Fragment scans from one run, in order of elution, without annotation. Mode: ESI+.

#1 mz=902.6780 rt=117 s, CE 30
dominant, 50-100% | 89.0604 861.1119
major, 20-50% | 133.0860 223.0511 458.0391 554.8180 818.5423

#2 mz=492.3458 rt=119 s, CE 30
dominant, 50-100% | 320.3314
major, 20-50% | 54.0091 89.0288 139.1788 214.1989 220.0031 239.2809 338.3428

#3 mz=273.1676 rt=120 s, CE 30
dominant, 50-100% | 273.1669
major, 20-50% | 91.5561
minor, 5-20% | 63.1342 67.4523 81.1583 81.3605 89.8243 91.5498 113.9843 128.2411 171.7747

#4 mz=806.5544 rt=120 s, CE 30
dominant, 50-100% | 184.0737
minor, 5-20% | 65.9754 188.9580 477.4592 553.2252

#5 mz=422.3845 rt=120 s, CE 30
dominant, 50-100% | 89.0604 91.5531
major, 20-50% | 50.8487 71.0867 72.6384 79.1656 105.6995 145.0436 185.7720

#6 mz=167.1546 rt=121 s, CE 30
dominant, 50-100% | 167.1546
minor, 5-20% | 149.0238
trace, 0-5% | 153.9930

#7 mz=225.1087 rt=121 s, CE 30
dominant, 50-100% | 119.0194 142.0352
major, 20-50% | 160.0456 161.0665 179.0765
minor, 5-20% | 60.9822 101.0089 102.1280 124.0249 137.0298 148.8502 219.9224

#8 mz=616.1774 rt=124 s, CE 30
dominant, 50-100% | 557.1622 616.1799
minor, 5-20% | 56.9870 139.0231 180.9542 498.5595 586.4883

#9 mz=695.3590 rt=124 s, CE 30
dominant, 50-100% | 59.0615
minor, 5-20% | 58.7619 92.2615 105.3748 115.6559 210.3675 388.5188 399.2319 613.3268

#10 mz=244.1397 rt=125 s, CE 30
dominant, 50-100% | 119.0194 161.0659
major, 20-50% | 101.0089 137.0296 142.0350 179.0767
minor, 5-20% | 124.0247 160.0461
trace, 0-5% | 51.9306 67.8895 91.8588 101.0645 111.0869 128.9626 182.1356

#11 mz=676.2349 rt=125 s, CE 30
dominant, 50-100% | 616.1783
major, 20-50% | 557.1622
minor, 5-20% | 69.9254 101.0689 191.0471 225.0401 288.0102 505.5645
trace, 0-5% | 50.9764

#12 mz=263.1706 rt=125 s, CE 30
dominant, 50-100% | 119.0196 161.0661 179.0770
major, 20-50% | 137.0297
minor, 5-20% | 54.0834 61.0767 62.9467 101.0092 111.9930

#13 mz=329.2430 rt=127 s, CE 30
dominant, 50-100% | 91.5543 98.9848
major, 20-50% | 87.2791 206.6871 235.6806 273.6734 302.7476
minor, 5-20% | 84.7447 96.1723 229.0597

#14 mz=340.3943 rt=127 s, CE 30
dominant, 50-100% | 340.3942
minor, 5-20% | 57.2118 91.5513 91.5566 141.6715 187.6282
trace, 0-5% | 55.7488 61.5125 80.1849 91.3115

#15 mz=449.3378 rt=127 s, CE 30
dominant, 50-100% | 59.0615
minor, 5-20% | 53.9724 71.0122 125.1057 144.0488 235.7848 317.9138

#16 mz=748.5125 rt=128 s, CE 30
dominant, 50-100% | 91.5547
major, 20-50% | 68.7142 77.2625 91.5496 164.6717 186.4630 228.5063 328.5781 589.4799

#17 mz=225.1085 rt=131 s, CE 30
dominant, 50-100% | 119.0195 142.0353
major, 20-50% | 137.0298 160.0460 161.0658 179.0766
minor, 5-20% | 100.1132 101.0089 124.0249

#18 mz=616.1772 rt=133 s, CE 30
dominant, 50-100% | 557.1656 616.1783
minor, 5-20% | 97.9417 113.9392 120.1319 136.0908 137.0595 164.1580 206.0153 574.2137 574.4704

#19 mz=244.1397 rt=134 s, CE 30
dominant, 50-100% | 119.0195 142.0351 161.0662 179.0771
major, 20-50% | 101.0090 137.0299 160.0454
minor, 5-20% | 124.0252 138.0224 184.0821 202.0932
trace, 0-5% | 154.1420

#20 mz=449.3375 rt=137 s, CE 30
dominant, 50-100% | 59.0615

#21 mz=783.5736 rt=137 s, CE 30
dominant, 50-100% | 393.2978
major, 20-50% | 413.2664
minor, 5-20% | 184.0738 374.4234
trace, 0-5% | 79.0188 129.8549 163.1793 238.9127

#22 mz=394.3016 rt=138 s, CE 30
dominant, 50-100% | 394.3018
major, 20-50% | 57.0709 71.0864 89.0605 195.1237
minor, 5-20% | 78.0358 133.0864 150.0273 151.0291 152.0317 162.8139 194.1610

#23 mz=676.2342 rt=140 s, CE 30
dominant, 50-100% | 616.1786
major, 20-50% | 557.1677
minor, 5-20% | 60.0610 79.1089 81.1116 129.0613 155.0053 167.1830 176.8239 220.0952 336.8616

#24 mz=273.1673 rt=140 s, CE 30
dominant, 50-100% | 273.1670
minor, 5-20% | 91.5519 97.7826 102.6374 133.6586 143.7559 197.5621
trace, 0-5% | 55.0146 64.4383 66.6748 70.5131

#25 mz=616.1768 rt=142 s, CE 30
dominant, 50-100% | 557.1620 616.1747
major, 20-50% | 120.9907 172.9784 467.4363 596.3251

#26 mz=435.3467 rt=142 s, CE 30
dominant, 50-100% | 59.0613 153.0543 394.3020
major, 20-50% | 57.0709 71.0863 126.8812 133.0470 137.1433 168.2096 179.1079 183.2104 251.8876

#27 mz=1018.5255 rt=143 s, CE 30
dominant, 50-100% | 616.1774
minor, 5-20% | 77.9030 335.8364 370.6886 694.3323

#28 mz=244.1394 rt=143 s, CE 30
dominant, 50-100% | 119.0195 142.0354 161.0662 179.0768
major, 20-50% | 101.0092 137.0298 160.0456
minor, 5-20% | 124.0247 184.0808 203.1759

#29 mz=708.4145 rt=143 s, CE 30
dominant, 50-100% | 88.1129

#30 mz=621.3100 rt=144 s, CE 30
dominant, 50-100% | 57.0710 223.0521 279.1148 453.1230 509.1859 621.3100
major, 20-50% | 215.1436 271.2054 433.1539
minor, 5-20% | 147.1171 159.0807 175.0153 241.0624 244.9979 297.1249 335.1771 377.0893 397.0568

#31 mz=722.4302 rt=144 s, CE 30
dominant, 50-100% | 102.1283
trace, 0-5% | 60.0818 91.5542

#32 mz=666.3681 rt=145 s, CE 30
dominant, 50-100% | 68.0288 92.9538 133.9026 202.9420 395.1570 409.8793 418.2752 621.3105

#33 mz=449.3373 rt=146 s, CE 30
dominant, 50-100% | 59.0614
trace, 0-5% | 127.0021 235.0280 309.2109

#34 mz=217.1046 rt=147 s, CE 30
dominant, 50-100% | 217.1050
minor, 5-20% | 114.0916
trace, 0-5% | 61.9713 80.0871 109.9222 111.1364

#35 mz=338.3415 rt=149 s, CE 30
dominant, 50-100% | 338.3416
major, 20-50% | 57.0708 69.0708 83.0863 95.0860 97.1014 111.1172 256.2643 303.3053
minor, 5-20% | 81.0704 101.0599 109.1015 111.9985 135.1172 204.9331 223.9072 236.8732 306.6751

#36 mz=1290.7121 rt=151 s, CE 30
dominant, 50-100% | 616.1779
minor, 5-20% | 557.1605 799.2386
trace, 0-5% | 381.3772 414.1165 445.9779 1128.3973

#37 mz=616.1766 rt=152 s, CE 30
dominant, 50-100% | 245.1759 267.2568 404.0163 448.9143 557.1669 616.1761

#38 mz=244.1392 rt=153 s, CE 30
dominant, 50-100% | 119.0193 142.0350 161.0660 179.0768
major, 20-50% | 101.0089 137.0299
minor, 5-20% | 122.0684 124.0246 143.0556 150.0697 160.0453
trace, 0-5% | 70.9616 81.0854

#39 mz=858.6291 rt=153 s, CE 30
dominant, 50-100% | 184.0735
minor, 5-20% | 105.8481 105.9611 111.8775 187.9727 366.6709

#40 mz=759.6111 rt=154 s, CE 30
dominant, 50-100% | 184.0736
trace, 0-5% | 73.9206 86.0970 92.8809 240.0399 260.1900 625.3613 733.4716

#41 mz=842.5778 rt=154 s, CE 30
dominant, 50-100% | 59.0614
minor, 5-20% | 184.0732
trace, 0-5% | 64.8861 76.0507 129.8531 295.7858 639.0360

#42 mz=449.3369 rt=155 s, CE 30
dominant, 50-100% | 59.0614 91.5549
minor, 5-20% | 52.6260 71.0867 112.4495 119.4432 238.4860 240.9843

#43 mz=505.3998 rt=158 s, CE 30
dominant, 50-100% | 59.0615
trace, 0-5% | 85.9958 347.1253 403.2623

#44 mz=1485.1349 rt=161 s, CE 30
dominant, 50-100% | 184.0735
trace, 0-5% | 125.0002

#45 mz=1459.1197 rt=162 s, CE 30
dominant, 50-100% | 184.0735
trace, 0-5% | 104.1077 125.0005 387.1001 753.6541 756.5529 889.7124 1027.3003 1302.2030

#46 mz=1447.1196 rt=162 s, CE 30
dominant, 50-100% | 184.0736
trace, 0-5% | 125.0000 185.0766 745.5529 827.2472 1239.9613 1303.4373 1406.0901

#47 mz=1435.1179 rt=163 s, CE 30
dominant, 50-100% | 184.0735
trace, 0-5% | 125.0002

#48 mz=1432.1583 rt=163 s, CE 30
dominant, 50-100% | 184.0735
minor, 5-20% | 125.0001
trace, 0-5% | 104.1079 274.7374 355.6769 381.2513 465.4908

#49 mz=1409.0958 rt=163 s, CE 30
dominant, 50-100% | 184.0737
minor, 5-20% | 185.0770 1161.6198 1190.5542
trace, 0-5% | 104.1077 274.8109 346.2567 347.4144 775.4767 839.7347

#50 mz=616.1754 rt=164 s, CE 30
dominant, 50-100% | 557.1625 616.1726
major, 20-50% | 115.9546 476.5163

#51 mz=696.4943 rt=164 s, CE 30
dominant, 50-100% | 77.9318 85.9165 90.8737 157.9298 512.2415

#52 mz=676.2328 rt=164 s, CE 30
dominant, 50-100% | 184.0735 616.1736
major, 20-50% | 272.0427
minor, 5-20% | 90.0493 220.8904 294.8615

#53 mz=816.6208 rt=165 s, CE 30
dominant, 50-100% | 184.0736
trace, 0-5% | 86.0973

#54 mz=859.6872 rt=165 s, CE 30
dominant, 50-100% | 184.0737
minor, 5-20% | 86.0972
trace, 0-5% | 60.0818 124.9997 131.0750 162.8538 185.0769 196.1130 212.7890 241.7294 504.1464 546.4852

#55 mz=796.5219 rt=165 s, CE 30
dominant, 50-100% | 162.9557 184.0736
major, 20-50% | 86.0973
minor, 5-20% | 737.4445
trace, 0-5% | 55.8939 241.1546

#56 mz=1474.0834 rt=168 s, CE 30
dominant, 50-100% | 184.0736
minor, 5-20% | 758.5696
trace, 0-5% | 125.0004

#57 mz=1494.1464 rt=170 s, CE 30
dominant, 50-100% | 184.0735
minor, 5-20% | 185.0771
trace, 0-5% | 125.0002

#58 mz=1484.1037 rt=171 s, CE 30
dominant, 50-100% | 184.0735
trace, 0-5% | 125.0002 760.5865

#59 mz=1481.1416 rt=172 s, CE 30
dominant, 50-100% | 184.0736
minor, 5-20% | 185.0767
trace, 0-5% | 125.0001 139.1076 186.0772 369.1595 380.2284 761.5836 795.9996 1214.7523 1292.1069

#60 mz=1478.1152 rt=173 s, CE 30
dominant, 50-100% | 184.0735
minor, 5-20% | 760.5846
trace, 0-5% | 125.0002

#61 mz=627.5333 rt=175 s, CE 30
dominant, 50-100% | 57.0708 91.0551 95.0863 341.3078
major, 20-50% | 53.0670 55.0328 60.0924 67.0552 68.8875 85.1018 205.1683 407.9347

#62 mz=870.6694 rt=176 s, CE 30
dominant, 50-100% | 184.0735
trace, 0-5% | 86.0969 199.2042 273.0644 356.0650 485.7332 532.9047

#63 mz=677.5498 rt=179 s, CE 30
dominant, 50-100% | 383.3309
minor, 5-20% | 81.0704
trace, 0-5% | 84.9475 137.8562 182.1730 426.2793 495.1141 539.1451 643.1708

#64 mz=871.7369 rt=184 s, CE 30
dominant, 50-100% | 184.0736
trace, 0-5% | 86.0971 125.0004

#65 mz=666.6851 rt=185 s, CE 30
dominant, 50-100% | 102.1283
minor, 5-20% | 60.0818
trace, 0-5% | 51.3363 55.2472 60.5031 80.1427 92.1557 92.4727 97.7796 248.4159 311.2962

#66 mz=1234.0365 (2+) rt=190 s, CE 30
dominant, 50-100% | 184.0736
major, 20-50% | 654.6185 778.6074 837.6793
minor, 5-20% | 655.6215 779.6122 826.6702 827.1876 838.6896 1498.9867
trace, 0-5% | 233.5241 258.3742 312.0663 384.7269

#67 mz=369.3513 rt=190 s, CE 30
dominant, 50-100% | 147.1171 161.1327 369.3513
major, 20-50% | 81.0709 95.0863 109.1017 135.1170 175.1480
minor, 5-20% | 83.0864 97.1017 121.1016 123.1171 133.1016 149.1328 189.1635 203.1801 215.1800 259.2424

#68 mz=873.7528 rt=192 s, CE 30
dominant, 50-100% | 184.0735
minor, 5-20% | 65.3452 83.5660 83.8608 91.5502 91.5566 105.4917 120.4019 121.5919 123.1020 127.7561

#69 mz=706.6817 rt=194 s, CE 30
dominant, 50-100% | 59.0615
trace, 0-5% | 184.0737

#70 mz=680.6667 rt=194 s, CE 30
dominant, 50-100% | 59.0615
minor, 5-20% | 88.1128
trace, 0-5% | 250.1365 256.9248 495.2697 558.8715

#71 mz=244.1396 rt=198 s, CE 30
dominant, 50-100% | 119.0194 142.0354 161.0663 179.0762
major, 20-50% | 101.0091 137.0298
minor, 5-20% | 139.1474 156.8533 160.0456 161.0420 184.0816

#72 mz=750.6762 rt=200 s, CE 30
dominant, 50-100% | 88.1129
trace, 0-5% | 91.5535

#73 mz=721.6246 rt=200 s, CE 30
dominant, 50-100% | 59.0615
minor, 5-20% | 88.1129

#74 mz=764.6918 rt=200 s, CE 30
dominant, 50-100% | 102.1283
trace, 0-5% | 60.0819

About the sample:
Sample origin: Homo sapiens
Mass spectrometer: Thermo Q Exactive Orbitrap
This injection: method: reversed-phase C18, positive mode; material: whole blood; extract: methanol; clinical group: healthy control; disease state: Healthy control; sample source: Whole blood
Project: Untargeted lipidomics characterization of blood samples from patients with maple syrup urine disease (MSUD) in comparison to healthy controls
